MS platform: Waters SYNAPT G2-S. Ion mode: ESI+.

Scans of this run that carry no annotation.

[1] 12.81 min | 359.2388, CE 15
mass|I(rel)
359.239|1.00
356.377|0.13
338.258|0.12
331.843|0.12
297.217|0.14
268.912|0.14
266.943|0.12
253.836|0.15
235.919|0.12
189.038|0.11
131.823|0.10
121.042|0.12
119.086|0.14
117.074|0.15

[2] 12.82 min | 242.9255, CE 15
mass|I(rel)
228.113|0.33
200.223|0.32
190.052|0.65
189.125|0.35
188.058|0.78
184.099|0.32
182.215|0.43
176.119|0.32
175.096|0.32
161.111|1.00
145.077|0.32
143.083|0.38
135.092|0.60
105.045|0.62

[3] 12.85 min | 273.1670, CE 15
mass|I(rel)
273.168|1.00
242.184|0.21
217.089|0.15
204.100|0.14
204.088|0.11
190.156|0.18
187.110|0.18
181.086|0.15
174.100|0.11
168.066|0.21
164.117|0.20
160.085|0.10
150.054|0.14

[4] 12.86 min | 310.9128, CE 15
mass|I(rel)
299.212|0.34
294.754|0.49
276.125|0.26
256.720|0.18
224.144|0.20
220.081|0.24
213.145|0.16
203.027|0.46
184.885|1.00
167.067|0.22

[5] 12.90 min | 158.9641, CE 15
mass|I(rel)
152.195|0.76
147.091|0.33
144.074|0.30
143.072|0.46
142.063|0.69
141.059|0.48
130.065|0.46
119.059|0.33
118.067|0.31
117.155|0.28
116.046|0.41
115.989|0.72
115.104|0.43
112.886|1.00

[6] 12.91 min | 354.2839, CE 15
mass|I(rel)
338.194|0.80
325.169|0.66
295.110|0.37
251.965|0.39
222.745|0.39
201.074|0.41
190.100|0.34
167.120|0.66
166.045|0.37
161.096|1.00

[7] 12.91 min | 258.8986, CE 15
mass|I(rel)
252.065|0.41
243.163|1.00
233.118|0.33
186.128|0.35
177.089|0.35
173.116|0.39
172.111|0.35
151.114|1.00
147.091|0.83
139.088|0.39
136.083|0.61
132.081|0.78
122.064|0.72
109.076|0.70

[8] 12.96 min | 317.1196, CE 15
mass|I(rel)
317.121|0.52
301.212|0.33
273.138|0.41
248.050|0.28
244.082|0.41
235.853|0.28
234.104|0.35
234.094|0.31
229.131|0.48
219.153|0.37
214.879|0.30
176.075|1.00
133.082|0.28
123.112|0.33

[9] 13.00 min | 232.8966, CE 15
mass|I(rel)
201.049|0.97
195.004|0.75
191.097|0.72
190.113|0.66
190.096|0.75
174.127|0.81
174.099|0.66
161.106|0.94
160.098|1.00
157.065|0.75
146.080|0.91
134.096|0.62
134.074|0.59
134.060|0.87

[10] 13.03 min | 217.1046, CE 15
mass|I(rel)
204.152|0.30
186.874|0.84
178.088|0.36
177.156|0.28
176.113|0.84
175.122|0.43
175.073|0.28
158.086|0.58
157.123|0.28
148.084|0.33
143.075|0.28
128.065|0.46
108.057|1.00
104.049|0.37

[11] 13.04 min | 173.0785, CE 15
mass|I(rel)
158.881|0.43
146.098|0.36
145.084|1.00
144.081|0.38
140.929|0.38
134.085|0.36
132.080|0.67
130.068|0.55

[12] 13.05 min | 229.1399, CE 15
mass|I(rel)
203.137|0.42
201.047|0.55
189.140|0.38
189.112|1.00
173.095|0.32
161.079|0.28
160.101|0.31
157.939|0.30
156.065|0.31
146.093|0.32
129.066|0.43
122.048|0.39
119.059|0.43
100.096|0.32

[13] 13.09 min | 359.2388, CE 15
mass|I(rel)
359.239|1.00
346.205|0.05
339.370|0.10
314.200|0.05
304.247|0.06
294.842|0.08
253.792|0.06
233.048|0.05
232.809|0.05
226.939|0.07
225.142|0.06
181.839|0.05
181.811|0.07
149.119|0.05

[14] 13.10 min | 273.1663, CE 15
mass|I(rel)
273.169|1.00
234.021|0.30
232.176|0.32
200.078|0.68
196.112|0.30
195.083|0.34
191.092|0.38
189.144|0.46
188.148|0.66
181.084|0.52
173.111|0.30
169.182|0.28
134.097|0.72
120.045|0.46

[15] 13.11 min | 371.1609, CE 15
mass|I(rel)
361.019|0.45
355.167|0.36
330.152|0.28
327.047|0.30
318.189|0.28
304.093|1.00
266.995|0.57
238.048|0.36
191.923|0.36

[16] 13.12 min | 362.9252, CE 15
mass|I(rel)
324.127|0.55
321.175|0.62
229.081|0.83
224.095|0.52
174.068|0.83
166.086|0.76
135.085|1.00
117.071|0.66

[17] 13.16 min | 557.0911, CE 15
mass|I(rel)
557.087|1.00
489.270|0.17
388.134|0.09
384.194|0.09
356.935|0.09
354.075|0.17
336.903|0.11
226.952|0.11
226.946|0.12
218.919|0.23
216.927|0.13
216.838|0.17
200.861|0.16
184.887|0.12

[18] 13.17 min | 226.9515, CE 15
mass|I(rel)
213.118|0.71
197.046|0.35
196.078|0.38
189.109|0.35
188.081|0.29
183.092|0.38
172.088|0.53
165.863|0.44
148.087|1.00
147.089|0.45
134.094|0.27
121.077|0.34
118.068|0.40
104.053|0.49

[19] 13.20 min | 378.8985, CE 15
mass|I(rel)
367.109|0.43
341.019|0.52
339.152|1.00
338.158|0.67
336.140|0.70
303.121|0.40
294.184|0.62
246.090|0.98
231.097|0.73
195.002|0.38
161.060|0.40
142.937|0.48
122.059|0.45

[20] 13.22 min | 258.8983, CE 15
mass|I(rel)
249.200|0.45
247.729|0.56
242.245|0.69
240.144|0.55
212.134|0.54
189.012|1.00
175.992|0.54
172.050|0.46
162.040|0.56
148.111|0.49
148.074|0.65
130.916|0.87
120.081|0.54
100.879|0.51

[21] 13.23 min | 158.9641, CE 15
mass|I(rel)
145.008|0.54
142.062|0.51
138.139|0.55
134.070|0.94
132.085|0.74
131.060|0.84
122.072|1.00
116.867|0.61

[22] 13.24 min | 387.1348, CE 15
mass|I(rel)
374.117|0.21
364.152|0.19
363.987|0.54
317.152|0.61
284.267|1.00
283.914|0.26
252.876|0.22
243.161|0.36
238.096|0.26
237.119|0.47
223.097|0.28
185.891|0.27
184.889|0.50
114.894|0.20

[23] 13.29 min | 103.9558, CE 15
mass|I(rel)
100.010|1.00

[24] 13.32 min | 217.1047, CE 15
mass|I(rel)
202.100|0.76
191.082|0.67
189.073|0.63
177.050|0.52
174.068|0.55
161.024|0.48
159.095|0.54
149.082|0.70
148.107|0.56
145.084|0.74
132.083|0.48
129.051|1.00
123.078|0.59
105.047|0.50

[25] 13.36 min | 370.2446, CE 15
mass|I(rel)
339.280|0.03
333.151|0.02
193.107|0.02
191.079|0.04
165.115|0.03
153.997|0.02
148.086|0.04
125.090|0.08
124.087|1.00

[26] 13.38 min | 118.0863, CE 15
mass|I(rel)
118.087|1.00
103.054|0.35

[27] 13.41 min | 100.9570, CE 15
mass|I(rel)
100.329|0.43
100.213|1.00

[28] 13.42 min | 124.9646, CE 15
mass|I(rel)
101.411|1.00

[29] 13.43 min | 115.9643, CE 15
mass|I(rel)
111.303|1.00

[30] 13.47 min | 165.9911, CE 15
mass|I(rel)
153.065|1.00
125.954|1.00
119.015|1.00
108.963|0.98

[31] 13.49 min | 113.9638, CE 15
mass|I(rel)
111.783|0.59
108.555|0.52
108.514|0.79
105.518|1.00
103.116|0.48
101.713|0.52
100.139|0.55

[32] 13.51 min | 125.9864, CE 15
mass|I(rel)
111.511|1.00

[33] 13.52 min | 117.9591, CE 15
mass|I(rel)
118.084|1.00

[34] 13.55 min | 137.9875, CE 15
mass|I(rel)
135.989|0.05
132.934|0.08
132.877|0.29
129.850|1.00
107.033|0.06

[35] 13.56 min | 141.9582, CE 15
mass|I(rel)
113.761|0.37
100.955|0.93
100.113|1.00

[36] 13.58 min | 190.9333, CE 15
mass|I(rel)
180.877|0.50
178.063|0.59
155.860|0.79
152.903|0.50
135.045|0.44
116.932|0.44
112.942|1.00
107.960|0.71

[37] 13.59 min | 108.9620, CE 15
mass|I(rel)
106.541|1.00

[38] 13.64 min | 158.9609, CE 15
mass|I(rel)
147.079|0.66
143.084|0.56
120.973|0.66
117.073|0.98
115.055|1.00

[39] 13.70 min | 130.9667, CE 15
mass|I(rel)
105.072|1.00

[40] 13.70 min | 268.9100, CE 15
mass|I(rel)
260.791|0.92
218.903|0.78
214.012|0.40
192.912|0.82
178.876|0.48
175.910|0.35
172.861|0.73
167.874|0.58
166.933|1.00
161.876|0.35
147.912|0.43
143.061|0.58
140.873|0.47
128.897|0.43

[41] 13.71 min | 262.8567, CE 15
mass|I(rel)
251.936|0.14
197.797|0.13
174.940|0.13
169.930|0.23
151.922|0.93
145.923|0.15
134.919|0.18
134.911|0.37
133.913|1.00
133.908|0.32
133.902|0.15
132.907|0.16
132.903|0.31
117.049|0.13

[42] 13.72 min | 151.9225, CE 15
mass|I(rel)
121.029|0.21
113.965|1.00
104.974|0.14

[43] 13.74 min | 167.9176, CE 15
mass|I(rel)
155.954|0.93
149.095|0.87
143.089|1.00
141.077|0.90
112.957|0.55
104.890|0.77

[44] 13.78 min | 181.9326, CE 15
mass|I(rel)
102.893|1.00

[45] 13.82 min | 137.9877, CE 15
mass|I(rel)
119.875|0.47
110.088|0.68
110.042|0.52
106.894|0.81
105.970|0.42
103.125|1.00

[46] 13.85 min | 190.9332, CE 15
mass|I(rel)
150.916|0.56
139.923|0.52
132.887|0.59
114.940|0.67
113.965|1.00
111.965|0.60

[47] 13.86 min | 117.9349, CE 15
mass|I(rel)
118.085|1.00

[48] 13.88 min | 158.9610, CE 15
mass|I(rel)
157.077|1.00
155.837|0.81
145.992|0.22
143.075|0.43
135.044|0.43
131.175|0.28
130.939|0.28
104.865|0.21

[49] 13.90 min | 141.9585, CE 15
mass|I(rel)
133.772|1.00

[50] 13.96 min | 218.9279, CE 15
mass|I(rel)
217.086|0.53
211.920|1.00
202.837|0.43
194.057|0.81
189.839|0.54
178.848|0.54
178.082|0.32
174.211|0.39
152.867|0.36
138.963|0.51
118.919|0.73
116.952|0.35
109.877|0.34
108.961|0.36

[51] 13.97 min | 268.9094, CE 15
mass|I(rel)
261.798|0.66
223.993|0.42
220.795|0.63
216.937|0.37
210.881|0.78
205.880|0.39
195.878|0.61
173.871|0.63
167.933|0.51
166.932|1.00
164.958|0.41
149.907|0.63
143.921|0.39
132.905|0.98

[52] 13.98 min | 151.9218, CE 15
mass|I(rel)
113.964|1.00

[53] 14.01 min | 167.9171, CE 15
mass|I(rel)
160.098|0.48
159.016|0.50
136.165|0.55
133.976|0.71
130.965|0.74
129.825|0.33
125.143|0.33
117.957|0.33
115.928|0.38
112.953|0.40
112.854|0.45
111.965|0.57
101.006|1.00
100.961|0.43

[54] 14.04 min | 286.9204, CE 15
mass|I(rel)
281.723|0.14
230.884|0.08
229.873|0.13
227.879|0.16
211.896|0.09
211.886|0.08
211.866|0.10
210.873|0.19
209.942|0.10
209.874|1.00
209.867|0.24
181.852|0.11
170.866|0.08
113.907|0.11

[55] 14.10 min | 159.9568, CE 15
mass|I(rel)
143.071|1.00

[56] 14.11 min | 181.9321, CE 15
mass|I(rel)
170.081|0.52
100.931|1.00

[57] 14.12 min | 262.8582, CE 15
mass|I(rel)
190.929|0.24
190.038|0.25
183.062|0.20
167.916|0.42
163.922|0.42
153.914|0.35
152.923|0.41
151.922|1.00
150.915|0.42
149.929|0.19
133.914|0.89
133.902|0.32
132.925|0.25
116.921|0.23

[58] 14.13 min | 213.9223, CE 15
mass|I(rel)
209.876|0.63
203.827|0.37
173.028|0.39
150.909|0.66
132.938|0.44
130.924|1.00
127.090|0.74
124.953|0.47
118.921|0.53
104.958|0.39
101.940|0.71

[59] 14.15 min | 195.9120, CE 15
mass|I(rel)
191.218|0.50
178.944|0.37
178.913|0.63
177.019|0.44
171.148|0.52
165.142|0.29
163.078|0.56
140.954|0.27
138.962|0.57
137.977|0.29
123.022|0.29
122.019|0.87
113.965|0.81
111.080|1.00

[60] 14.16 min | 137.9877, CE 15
mass|I(rel)
132.198|0.46
108.072|1.00

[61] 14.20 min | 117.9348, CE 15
mass|I(rel)
112.596|0.72
112.191|1.00
112.020|0.42
110.409|0.58
100.020|0.53

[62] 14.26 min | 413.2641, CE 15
mass|I(rel)
413.262|0.31
357.845|0.34
338.807|0.40
327.798|0.34
320.284|0.41
293.827|0.30
293.790|0.35
293.280|0.38
265.828|0.40
260.880|0.41
256.849|0.76
249.833|1.00
249.822|0.35
162.937|0.36

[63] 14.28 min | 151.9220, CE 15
mass|I(rel)
147.993|1.00
127.008|0.91
119.025|0.65
113.965|0.78

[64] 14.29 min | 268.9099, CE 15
mass|I(rel)
248.830|0.31
212.870|0.41
210.880|1.00
209.932|0.34
209.898|0.69
209.841|0.69
196.890|0.35
192.856|0.56
179.073|0.45
151.948|0.38
150.915|0.32
149.907|0.38
148.922|0.68
132.903|0.68

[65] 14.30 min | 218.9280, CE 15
mass|I(rel)
204.079|0.44
171.963|0.33
153.952|0.40
151.925|0.31
148.909|0.33
148.112|0.98
143.070|0.36
141.906|0.33
136.932|0.93
134.943|0.42
118.926|1.00
118.917|0.84

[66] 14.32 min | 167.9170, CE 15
mass|I(rel)
124.050|1.00
114.698|0.94

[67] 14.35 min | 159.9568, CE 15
mass|I(rel)
143.062|0.96
124.895|0.54
116.973|1.00

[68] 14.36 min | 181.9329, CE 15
mass|I(rel)
121.216|0.67
106.064|1.00

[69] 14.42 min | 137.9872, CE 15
mass|I(rel)
136.296|0.93
133.479|1.00

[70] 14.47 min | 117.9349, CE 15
mass|I(rel)
115.952|0.68
114.549|0.57
111.471|0.86
105.491|0.54
101.683|1.00
100.721|0.50

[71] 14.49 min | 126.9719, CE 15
mass|I(rel)
122.931|1.00

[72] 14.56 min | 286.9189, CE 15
mass|I(rel)
250.898|0.41
246.814|0.63
229.873|0.54
227.885|1.00
218.975|0.33
218.828|0.24
212.874|0.22
210.873|0.84
209.869|0.30
198.918|0.23
180.926|0.25
171.857|0.31
168.932|0.25
114.959|0.25

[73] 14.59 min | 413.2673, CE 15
mass|I(rel)
378.378|0.57
353.755|0.43
339.898|0.67
337.042|0.59
319.303|0.54
311.830|1.00
301.736|0.48
293.824|0.37
275.754|0.61
267.847|0.87
256.849|0.37
248.825|0.37
245.067|0.37
205.883|0.57

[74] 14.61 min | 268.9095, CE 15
mass|I(rel)
241.047|0.60
213.855|0.77
208.862|0.56
195.849|0.63
192.871|1.00
174.129|0.60
173.872|0.65
164.100|0.74
149.906|0.74
141.875|0.95
133.096|0.56
132.903|0.57
113.042|0.95
109.983|0.63

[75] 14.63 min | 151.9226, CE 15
mass|I(rel)
136.038|1.00

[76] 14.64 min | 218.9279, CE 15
mass|I(rel)
204.088|0.24
177.043|0.20
175.029|0.23
169.933|0.29
151.923|1.00
150.915|0.24
150.035|0.28
136.930|0.65
115.057|0.29

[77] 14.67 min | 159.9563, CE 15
mass|I(rel)
149.228|1.00
133.062|0.42
117.958|0.51

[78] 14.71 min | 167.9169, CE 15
mass|I(rel)
130.965|0.91
116.933|1.00
109.075|0.69

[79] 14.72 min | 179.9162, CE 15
mass|I(rel)
165.045|0.62
154.909|0.69
120.952|1.00

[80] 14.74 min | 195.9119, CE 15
mass|I(rel)
190.888|0.39
182.049|0.63
175.157|0.47
166.066|0.42
166.047|0.39
165.895|0.53
156.974|0.47
148.897|0.42
138.962|0.55
138.856|1.00
134.955|0.53
120.956|0.61
120.949|0.50
107.039|0.66

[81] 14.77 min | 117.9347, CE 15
mass|I(rel)
103.342|1.00

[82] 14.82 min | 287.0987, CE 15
mass|I(rel)
274.783|0.12
268.948|0.13
253.129|0.31
251.905|0.13
209.871|1.00
193.227|0.13
182.039|0.13
166.934|0.18
164.120|0.19
149.907|0.18
148.088|0.15
147.066|0.11
141.957|0.14
111.910|0.17

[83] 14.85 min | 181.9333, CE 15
mass|I(rel)
140.051|1.00

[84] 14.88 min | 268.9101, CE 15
mass|I(rel)
218.935|0.30
214.959|0.26
211.878|0.26
210.881|1.00
210.868|0.42
185.929|0.45
181.919|0.49
172.960|0.21
169.926|0.21
156.892|0.22
149.906|0.29
133.910|0.50
128.015|0.41
115.943|0.74

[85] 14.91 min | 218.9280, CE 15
mass|I(rel)
165.073|0.41
152.878|0.69
151.926|0.50
150.915|0.35
143.072|1.00
136.931|0.42
133.912|0.89
132.903|0.35
122.912|0.28
108.906|0.30

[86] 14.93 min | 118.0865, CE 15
mass|I(rel)
113.358|1.00
107.870|0.83
106.353|0.72
103.445|0.69

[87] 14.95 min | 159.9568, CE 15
mass|I(rel)
153.962|1.00
141.959|0.61

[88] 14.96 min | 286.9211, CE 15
mass|I(rel)
238.263|0.10
229.888|0.16
227.883|0.07
226.904|0.07
212.868|0.09
209.873|1.00
209.866|0.18
203.894|0.09
191.873|0.07
163.803|0.07
149.919|0.15
144.102|0.10
133.981|0.08
114.949|0.07

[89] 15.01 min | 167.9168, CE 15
mass|I(rel)
131.003|1.00
